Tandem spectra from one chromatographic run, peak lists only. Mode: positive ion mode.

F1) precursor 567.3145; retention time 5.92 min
188.1472(13) 279.2339(12) 307.2661(16) 340.2049(13) 403.3340(14) 510.2260(15) 532.3569(14) 551.3227(14) 564.3173(27) 564.3616(17) 564.8365(18) 565.2988(59) 565.3578(35) 567.3138(100)

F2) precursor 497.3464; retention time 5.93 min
129.0905(3) 144.0792(3) 184.0738(6) 229.1391(3) 267.2020(4) 271.2338(3) 415.1852(4) 433.1904(4) 479.3311(5) 481.3055(3) 494.3005(6) 494.8009(7) 495.3284(17) 497.3450(100)

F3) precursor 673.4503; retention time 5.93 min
95.0869(4) 133.1034(3) 171.0994(4) 229.1606(4) 307.2656(6) 664.3928(5) 669.4241(4) 670.4154(38) 670.9057(20) 671.3333(3) 671.4050(11) 671.4285(10) 671.9116(7) 673.4509(100)

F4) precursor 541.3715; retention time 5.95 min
119.0817(2) 127.1139(1) 145.0174(2) 157.1020(1) 227.1284(2) 291.1905(2) 307.2634(3) 357.2335(1) 399.2411(1) 531.9705(1) 538.3285(6) 538.8234(7) 539.3232(12) 541.3692(100)

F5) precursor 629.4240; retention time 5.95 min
133.0848(4) 147.1186(3) 169.1186(3) 335.2151(4) 387.2145(3) 554.3556(3) 573.3947(4) 611.3911(4) 626.3794(35) 626.8802(20) 627.3519(10) 627.3947(16) 627.8845(10) 629.4202(100)

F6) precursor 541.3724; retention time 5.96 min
157.0859(1) 171.1033(2) 213.1106(2) 227.1294(1) 291.1957(4) 307.2633(3) 323.2645(2) 490.3146(2) 523.3195(2) 527.3231(2) 538.3342(9) 538.8209(6) 539.3214(16) 541.3718(100)

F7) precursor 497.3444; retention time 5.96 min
111.0828(2) 121.0956(2) 133.0827(2) 171.1022(2) 173.0996(2) 184.0703(10) 184.1064(2) 271.2056(2) 307.2619(5) 337.1910(1) 414.3559(2) 494.3183(6) 495.3318(10) 497.3459(100)

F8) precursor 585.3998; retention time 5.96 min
133.0845(4) 145.0998(2) 177.1709(2) 215.1248(3) 227.1205(2) 307.2596(3) 323.2652(4) 337.2710(3) 534.3408(2) 570.3751(3) 582.3567(31) 582.8489(23) 583.3751(32) 585.3981(100)

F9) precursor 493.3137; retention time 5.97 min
80.0540(5) 133.0945(7) 177.1759(7) 184.0731(49) 211.0864(5) 249.1862(5) 263.0843(6) 297.2409(7) 359.2284(6) 457.3652(6) 474.2544(6) 475.2848(7) 491.2947(10) 493.3138(100)

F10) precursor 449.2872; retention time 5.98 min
119.0836(5) 133.1010(4) 143.0885(4) 147.1252(4) 150.0937(4) 183.1076(5) 297.2365(4) 327.2975(5) 339.1818(4) 364.7284(4) 401.3276(5) 429.3203(5) 447.2729(6) 449.2885(100)

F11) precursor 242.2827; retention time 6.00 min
85.1025(6) 143.1048(4) 169.0834(6) 184.1056(8) 202.1032(5) 242.2847(100)

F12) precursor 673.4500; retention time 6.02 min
89.0592(3) 107.0865(3) 133.0924(3) 173.1342(3) 177.1106(5) 199.1277(4) 215.1276(7) 307.2619(4) 337.2395(5) 670.4224(14) 670.8986(8) 671.1428(4) 671.4257(10) 673.4500(100)

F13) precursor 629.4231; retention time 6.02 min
123.0802(2) 133.0867(2) 171.1373(2) 307.2664(5) 308.2678(2) 323.2541(2) 331.1667(2) 347.2109(2) 573.3833(2) 612.3879(2) 626.3813(10) 626.8732(5) 627.3979(7) 629.4224(100)

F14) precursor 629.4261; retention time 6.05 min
89.0587(4) 125.0983(4) 133.0863(7) 146.0972(5) 177.1116(4) 307.2623(5) 419.2515(3) 447.3485(6) 595.4095(3) 626.3906(17) 626.8639(4) 627.3670(7) 627.4077(11) 629.4230(100)

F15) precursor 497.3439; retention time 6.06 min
132.0400(2) 184.0751(3) 227.1313(2) 227.1939(2) 234.2273(2) 245.1396(4) 307.2641(11) 415.1855(3) 479.3596(2) 481.3536(3) 494.3128(8) 494.7814(4) 495.3281(13) 497.3454(100)

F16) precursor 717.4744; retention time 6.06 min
199.1299(3) 215.1293(3) 303.1877(2) 307.2662(5) 337.2024(3) 383.2078(2) 679.4904(2) 700.4688(3) 713.4238(4) 713.5317(2) 713.9203(3) 714.4280(5) 715.3948(8) 717.4749(100)

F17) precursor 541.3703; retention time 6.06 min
109.1048(3) 123.0796(2) 171.1014(2) 233.1231(2) 245.1407(2) 263.1295(3) 295.2334(6) 307.2596(4) 379.1599(2) 385.7096(3) 538.3469(9) 539.3526(34) 539.8333(2) 541.3725(100)

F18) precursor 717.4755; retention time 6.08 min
133.0865(4) 171.0986(5) 291.1651(3) 420.3214(4) 661.4456(3) 679.4695(3) 713.9028(4) 714.4317(9) 714.4888(4) 714.9188(6) 715.3775(4) 715.4446(10) 715.9305(4) 717.4756(100)

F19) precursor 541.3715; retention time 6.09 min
89.0601(1) 109.1046(1) 121.0998(1) 126.0588(1) 153.0926(1) 241.2126(1) 243.1226(1) 307.2647(4) 350.1812(1) 538.3398(3) 539.2874(1) 539.3526(11) 539.8366(1) 541.3725(100)

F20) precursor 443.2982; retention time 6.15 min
127.1500(2) 133.0891(4) 165.0932(2) 175.1320(2) 211.1520(2) 275.2496(2) 315.1828(2) 407.3037(3) 425.3645(2) 426.3022(2) 441.2664(11) 441.3006(8) 441.7750(3) 443.2979(100)

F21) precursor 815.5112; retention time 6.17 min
133.0891(1) 215.1243(1) 243.1187(1) 287.1469(1) 551.3030(1) 729.4011(4) 730.4219(2) 811.4867(1) 811.5583(2) 812.4887(1) 812.5367(2) 812.9727(2) 813.4819(2) 815.5116(100)

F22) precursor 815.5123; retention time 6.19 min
199.0933(1) 243.1196(1) 319.2271(1) 523.2732(1) 551.3012(1) 567.2974(1) 729.4041(5) 730.4024(2) 731.4207(1) 811.5582(3) 812.5665(1) 813.4930(1) 813.5305(1) 815.5125(100)

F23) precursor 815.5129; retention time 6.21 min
133.0842(1) 199.0934(1) 375.1982(1) 435.2183(1) 479.2367(1) 551.3022(1) 567.2921(1) 729.4044(2) 730.4016(1) 811.4724(1) 811.5556(2) 813.5284(1) 813.9823(1) 815.5127(100)

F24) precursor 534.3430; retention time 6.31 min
89.0602(6) 133.0842(7) 177.1104(5) 221.1402(2) 323.2680(3) 439.7551(2) 523.3351(2) 523.8547(4) 524.3414(2) 531.3293(10) 531.3864(61) 531.8503(6) 532.3900(32) 534.3380(100)

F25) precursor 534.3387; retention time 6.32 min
89.0604(13) 133.0849(6) 177.1114(7) 221.1387(3) 232.1287(3) 254.1397(3) 323.2561(3) 439.2494(3) 439.7464(4) 523.3445(4) 531.3851(87) 531.8333(11) 532.3934(33) 534.3374(100)

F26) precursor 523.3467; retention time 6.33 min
89.0591(78) 104.1045(26) 133.0855(76) 177.1131(51) 184.0746(41) 188.1057(36) 221.1378(29) 227.1259(72) 245.1409(48) 507.3692(77) 519.8347(53) 520.3333(71) 520.8314(24) 521.3132(100)

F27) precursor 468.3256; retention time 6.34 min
85.1003(15) 89.0606(100) 102.0697(23) 133.0856(71) 146.0930(21) 155.1025(30) 177.1124(41) 188.1020(22) 210.1131(20) 221.1387(14) 283.1711(14) 465.2920(62) 465.7912(82) 466.2941(23)

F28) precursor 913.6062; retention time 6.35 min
89.0617(1) 133.0875(1) 169.1978(1) 283.1572(1) 321.2513(1) 909.5238(1) 909.6146(1) 909.6644(3) 910.0745(1) 910.5323(1) 910.6629(2) 911.5065(2) 911.5988(1) 913.6068(100)

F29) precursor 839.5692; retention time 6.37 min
133.0872(1) 153.0955(1) 184.0668(1) 199.1290(1) 287.1363(1) 524.2918(1) 781.5144(1) 818.5812(1) 835.5340(1) 835.6157(1) 836.5510(1) 836.6274(1) 837.5471(4) 839.5696(100)

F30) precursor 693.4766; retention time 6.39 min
690.5327(1) 693.4760(100)

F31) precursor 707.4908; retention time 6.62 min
89.0599(1) 707.4918(100)

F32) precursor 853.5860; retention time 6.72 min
89.0595(1) 189.0451(1) 201.1767(1) 227.1266(1) 245.1401(2) 341.3034(1) 849.4946(1) 849.6302(3) 850.5371(1) 850.6501(1) 851.4935(1) 851.5717(2) 851.6567(1) 853.5853(100)

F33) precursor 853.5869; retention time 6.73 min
89.0605(2) 298.8570(1) 307.2618(1) 486.3246(1) 545.8525(1) 849.5359(1) 849.6373(2) 850.0237(1) 850.5427(1) 850.6402(1) 851.5438(1) 851.6335(1) 852.0223(1) 853.5845(100)

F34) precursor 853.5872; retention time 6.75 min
85.1002(1) 215.1229(1) 260.1639(1) 323.2535(1) 527.2411(1) 534.3210(1) 571.6710(1) 727.0543(1) 849.6321(2) 850.5422(1) 850.6111(1) 851.5153(1) 851.5659(2) 853.5843(100)

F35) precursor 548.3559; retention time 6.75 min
85.0998(4) 89.0605(13) 133.0856(14) 155.0992(5) 177.1127(10) 199.1265(3) 221.1381(4) 265.1660(3) 545.4007(78) 545.8439(4) 546.4031(26) 548.3538(100)

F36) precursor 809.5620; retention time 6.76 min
123.0838(1) 133.0842(1) 184.0740(1) 376.2473(1) 771.5169(1) 805.5190(1) 805.6120(2) 806.5201(1) 807.4809(1) 807.5598(1) 809.5593(100)

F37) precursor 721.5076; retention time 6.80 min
89.0618(1) 133.0874(1) 184.0701(1) 227.2372(1) 717.5367(1) 717.9662(1) 718.4257(1) 718.4562(1) 718.5565(1) 719.4315(1) 719.4829(2) 721.5088(100)

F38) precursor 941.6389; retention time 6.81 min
89.0604(1) 127.1470(1) 937.6213(1) 937.6838(3) 938.6888(1) 939.5179(1) 939.6057(1) 941.6380(100)

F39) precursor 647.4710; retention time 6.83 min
89.0590(2) 133.0850(2) 177.1146(1) 221.1371(1) 494.3399(1) 643.4174(1) 643.9143(18) 644.0864(1) 644.4188(13) 644.7740(1) 644.9189(4) 645.0490(1) 645.4518(3) 647.4703(100)

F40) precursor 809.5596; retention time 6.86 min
805.5207(1) 805.6098(2) 806.6113(1) 807.4623(1) 807.5161(1) 809.5594(100)

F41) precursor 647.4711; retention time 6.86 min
85.1014(1) 89.0595(1) 125.1018(1) 133.0846(1) 177.1122(2) 227.2343(1) 283.2639(2) 413.2693(1) 643.4178(1) 643.9165(16) 644.4160(13) 644.9158(3) 645.4557(2) 647.4702(100)

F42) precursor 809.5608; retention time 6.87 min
805.5231(1) 805.6051(2) 806.6093(1) 807.4507(1) 807.5437(1) 809.5591(100)

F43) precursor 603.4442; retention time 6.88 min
89.0608(2) 133.0866(2) 177.1117(2) 221.1369(1) 283.2724(1) 541.3719(1) 595.8800(1) 599.3882(1) 599.8895(15) 600.3290(1) 600.3901(14) 600.8907(5) 601.4229(3) 603.4454(100)

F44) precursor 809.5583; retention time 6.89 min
805.5225(1) 805.6118(1) 806.6103(1) 807.5405(1) 809.5586(100)

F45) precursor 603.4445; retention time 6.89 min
85.1006(1) 89.0609(2) 133.0836(3) 177.1110(2) 283.2652(1) 541.3708(1) 599.3978(1) 599.8895(19) 599.9618(1) 600.3942(13) 600.8922(5) 601.3947(2) 601.4243(2) 603.4442(100)

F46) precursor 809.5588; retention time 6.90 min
805.5189(1) 805.6057(1) 806.6126(1) 807.4601(1) 807.5154(1) 809.5594(100)

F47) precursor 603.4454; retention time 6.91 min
89.0608(2) 133.0867(2) 177.1105(2) 178.1127(1) 227.2399(1) 283.2622(4) 599.3876(2) 599.8889(24) 600.3895(11) 600.8875(5) 601.4257(3) 603.4445(100)

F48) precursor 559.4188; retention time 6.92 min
89.0586(4) 90.0648(1) 133.0828(1) 155.0988(1) 166.0943(1) 177.1119(1) 283.2628(4) 284.2696(1) 552.3904(1) 555.8638(3) 556.3676(10) 556.8692(4) 557.4037(4) 559.4179(100)

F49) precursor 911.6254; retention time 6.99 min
907.5942(3) 907.6766(2) 908.5356(1) 908.5975(2) 908.6871(1) 909.5983(1) 909.6558(1) 911.6275(100)

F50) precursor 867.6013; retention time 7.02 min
863.5680(4) 863.6490(1) 864.5692(2) 864.6486(1) 865.5782(1) 867.6006(100)

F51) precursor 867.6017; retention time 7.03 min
863.5692(2) 863.6484(1) 864.5672(2) 864.6611(1) 865.5815(1) 867.6015(100)

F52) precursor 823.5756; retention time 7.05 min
819.5436(2) 819.6215(1) 819.9883(1) 820.5272(1) 820.6185(1) 821.5110(1) 821.5520(1) 821.5913(1) 823.5759(100)

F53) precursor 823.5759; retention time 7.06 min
819.5432(2) 819.6187(1) 820.5477(2) 820.6246(1) 821.5556(1) 823.5750(100)

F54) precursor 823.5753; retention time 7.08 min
819.5459(3) 819.6132(1) 820.5513(2) 820.6221(1) 821.5151(1) 821.5508(1) 823.5746(100)

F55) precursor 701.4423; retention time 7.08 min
89.0607(9) 133.0857(8) 177.1120(6) 221.1395(3) 271.2660(3) 283.2633(32) 284.2669(6) 285.2709(3) 315.2888(3) 698.4436(3) 698.9673(9) 699.4588(17) 699.5283(6) 701.4396(100)

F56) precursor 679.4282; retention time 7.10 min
89.0591(4) 133.0865(6) 177.1139(11) 183.2106(3) 184.0722(4) 221.1376(6) 283.2638(40) 284.2658(13) 351.2426(4) 676.4660(4) 676.9429(15) 677.3947(3) 677.4810(92) 679.4268(100)

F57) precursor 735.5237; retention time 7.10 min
731.4913(1) 732.4918(1) 733.4528(1) 733.5023(1) 735.5228(100)

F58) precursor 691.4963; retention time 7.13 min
372.3499(1) 687.4681(1) 688.4727(1) 688.5539(1) 689.4784(2) 691.4967(100)

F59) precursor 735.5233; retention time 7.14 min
731.4969(1) 731.5686(1) 732.4932(2) 733.4520(1) 733.5086(2) 735.5233(100)

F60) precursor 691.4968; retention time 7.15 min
372.3487(1) 688.4668(1) 688.5532(1) 689.4773(2) 691.4963(100)

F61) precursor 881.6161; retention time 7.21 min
184.0745(1) 209.1180(1) 213.1359(1) 283.2609(1) 309.2784(1) 820.5422(1) 877.5479(3) 877.6613(2) 878.5513(2) 878.6725(1) 879.5833(2) 879.6665(1) 880.0274(1) 881.6161(100)

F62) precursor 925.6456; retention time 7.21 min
133.0845(2) 309.2796(1) 921.5669(1) 921.6182(1) 921.7012(2) 922.0058(2) 922.0437(2) 922.0844(1) 922.5867(2) 922.6975(1) 923.0243(1) 923.5828(1) 923.6213(1) 925.6426(100)

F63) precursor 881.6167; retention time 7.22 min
297.2766(1) 309.2809(1) 415.2234(1) 820.5396(1) 877.5503(2) 877.6708(2) 878.5570(2) 878.6522(1) 879.5507(2) 881.6156(100)

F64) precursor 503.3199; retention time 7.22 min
89.0593(5) 113.1360(3) 133.0885(10) 177.1105(9) 191.1312(6) 283.2643(17) 284.2680(8) 297.2808(4) 315.2932(5) 329.3032(4) 333.1902(5) 500.8313(4) 501.3775(80) 503.3228(100)

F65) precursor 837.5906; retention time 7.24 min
199.1326(1) 283.2639(1) 309.2771(1) 311.2946(1) 341.3053(1) 651.5363(1) 833.5206(1) 833.6281(1) 834.0269(1) 834.4648(1) 834.5566(1) 835.5085(1) 835.5638(3) 837.5897(100)

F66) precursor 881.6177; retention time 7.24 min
89.0608(1) 309.2776(1) 877.4958(1) 877.5464(2) 877.6093(1) 877.6690(1) 878.5457(1) 878.6653(1) 879.5676(2) 881.6155(100)

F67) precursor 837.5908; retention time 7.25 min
283.2615(1) 309.2758(1) 833.5083(2) 833.6439(1) 834.0268(1) 834.4848(1) 834.5634(1) 834.6307(1) 835.0090(1) 835.5377(1) 835.5781(1) 837.5904(100)

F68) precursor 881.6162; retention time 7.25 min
89.0600(1) 177.1116(1) 309.2752(1) 608.4602(1) 877.5615(1) 877.6241(1) 877.6548(1) 878.4930(1) 878.5496(1) 878.6689(1) 879.0588(1) 879.5072(1) 879.5974(2) 881.6160(100)

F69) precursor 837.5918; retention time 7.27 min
177.1135(1) 651.5382(1) 833.4675(1) 833.5460(1) 833.6351(1) 834.0091(1) 834.5258(1) 834.6414(1) 835.0186(1) 835.4799(1) 835.5517(2) 837.5901(100)

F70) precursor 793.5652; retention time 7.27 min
89.0577(1) 283.2622(1) 309.2777(1) 781.4857(1) 789.4993(2) 789.6163(1) 790.0089(1) 790.4941(2) 790.5953(1) 791.0096(1) 791.4668(1) 791.5497(1) 793.5641(100)

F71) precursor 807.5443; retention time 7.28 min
184.0748(1) 283.2626(1) 284.2681(1) 551.3054(1) 803.5939(1) 804.5128(1) 805.5278(1) 807.5445(100)

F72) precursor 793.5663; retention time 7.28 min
215.1274(1) 283.2635(1) 309.2839(1) 310.2855(1) 789.5040(1) 789.6127(1) 790.5031(1) 790.6207(1) 791.4695(1) 791.5533(2) 793.5644(100)

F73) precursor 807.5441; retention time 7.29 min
184.0726(1) 283.2625(1) 284.2692(1) 551.3033(1) 803.5859(1) 804.5154(1) 804.5995(1) 805.0076(1) 805.5179(1) 807.5446(100)

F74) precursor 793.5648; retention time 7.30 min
133.0886(1) 215.1257(1) 309.2788(1) 311.2984(1) 789.4864(1) 789.5994(1) 790.0237(1) 790.4429(1) 790.5042(1) 790.6161(1) 791.5000(1) 791.5499(1) 793.5645(100)

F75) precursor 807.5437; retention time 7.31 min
184.0718(2) 283.2622(2) 284.2655(1) 551.2983(1) 803.4971(1) 803.6012(1) 804.5146(2) 804.5994(1) 805.0172(1) 805.5548(1) 807.5436(100)

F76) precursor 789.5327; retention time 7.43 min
85.1029(1) 89.0590(1) 133.0840(1) 309.2784(2) 310.2816(1) 507.2739(1) 785.5780(1) 786.5804(1) 787.5280(1) 787.5759(1) 789.5320(100)

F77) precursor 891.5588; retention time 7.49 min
89.0595(2) 133.0853(4) 221.1365(1) 311.2944(21) 312.2994(5) 443.3706(1) 833.5532(1) 859.0578(2) 860.0470(1) 887.5643(2) 888.5539(2) 889.0750(12) 889.5745(20) 891.5561(100)

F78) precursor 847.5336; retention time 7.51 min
89.0600(2) 133.0870(3) 177.1151(2) 311.2952(21) 312.2992(5) 443.3777(1) 683.3967(1) 705.4023(1) 843.5670(2) 844.5197(2) 844.6214(1) 845.0529(13) 845.5524(17) 847.5323(100)

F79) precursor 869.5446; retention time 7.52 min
89.0592(7) 133.0885(6) 177.1126(4) 309.2814(4) 311.2943(37) 312.2979(10) 313.3003(4) 836.5397(7) 837.5507(4) 865.5896(17) 866.5909(13) 867.0689(16) 867.5692(18) 869.5434(100)

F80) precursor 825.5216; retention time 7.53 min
89.0603(1) 133.0867(2) 177.1119(3) 221.1373(1) 265.1656(2) 309.1909(1) 311.2936(27) 312.2987(7) 821.5662(6) 822.5100(2) 822.5698(4) 823.0393(15) 823.5377(15) 825.5184(100)

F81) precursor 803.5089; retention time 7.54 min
89.0605(4) 133.0861(3) 177.1117(3) 221.1365(1) 243.1497(1) 265.1646(1) 311.2948(29) 312.2960(6) 313.3018(1) 793.0264(1) 799.5208(1) 801.0259(19) 801.5278(16) 803.5046(100)

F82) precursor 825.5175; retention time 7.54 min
89.0611(3) 133.0857(2) 177.1112(3) 215.1256(2) 265.1643(2) 309.2765(3) 311.2952(29) 312.2978(6) 792.5104(3) 821.5693(17) 822.5692(12) 823.0425(13) 823.5443(21) 825.5168(100)

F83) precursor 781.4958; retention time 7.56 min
89.0594(3) 133.0852(4) 177.1125(2) 199.1308(1) 221.1372(2) 243.1516(1) 311.2952(25) 312.2991(8) 771.0112(1) 777.5386(5) 778.5346(5) 779.0110(12) 779.5164(16) 781.4910(100)

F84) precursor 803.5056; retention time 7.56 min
89.0605(5) 133.0844(3) 166.0918(2) 184.0731(3) 311.2927(26) 312.2980(5) 343.2379(2) 770.5079(1) 770.9916(2) 792.5117(2) 793.0068(1) 801.0231(11) 801.5265(17) 803.5043(100)

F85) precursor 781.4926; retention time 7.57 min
89.0610(3) 133.0845(3) 177.1100(1) 283.2604(1) 311.2937(18) 312.2979(4) 748.9866(1) 770.5102(2) 771.0125(1) 777.5472(6) 778.5379(5) 779.0116(12) 779.5161(12) 781.4919(100)

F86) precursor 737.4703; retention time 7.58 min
89.0595(4) 133.0869(3) 177.1113(3) 221.1363(2) 311.2946(29) 312.2987(7) 726.4742(1) 726.9744(1) 733.5409(3) 734.4529(2) 734.5338(3) 734.9890(13) 735.4924(9) 737.4659(100)

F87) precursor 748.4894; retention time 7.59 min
89.0589(11) 133.0847(13) 177.1119(6) 276.1557(7) 309.2789(10) 311.2947(100) 312.2999(20) 744.9545(8) 745.4617(23) 745.4938(22) 745.9624(12) 746.4503(7) 746.5058(10) 748.4861(15)

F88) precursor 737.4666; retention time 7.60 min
89.0595(2) 133.0855(2) 177.1111(2) 199.1266(1) 221.1375(1) 311.2944(15) 312.3003(4) 726.9855(1) 733.5091(3) 734.4555(1) 734.5167(2) 734.9878(15) 735.4907(15) 737.4656(100)

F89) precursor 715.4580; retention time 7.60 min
89.0606(4) 133.0871(4) 177.1113(3) 221.1385(2) 265.1642(2) 283.2613(1) 311.2947(34) 312.2967(9) 712.9769(12) 713.4774(12) 715.4527(100)

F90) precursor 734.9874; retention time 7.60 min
89.0582(10) 133.0860(13) 221.1412(4) 309.2844(7) 311.2946(100) 312.2980(22) 377.2123(5) 704.4664(5) 726.9814(8) 727.4833(6) 731.5214(11) 732.4727(6) 732.5247(11) 734.9860(71)

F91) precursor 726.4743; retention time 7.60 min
89.0596(11) 133.0849(11) 177.1125(5) 232.1324(4) 309.2831(5) 311.2930(100) 312.2982(10) 313.3041(7) 387.2732(6) 722.4320(4) 722.9718(4) 723.4367(11) 723.9404(12) 724.4554(6)
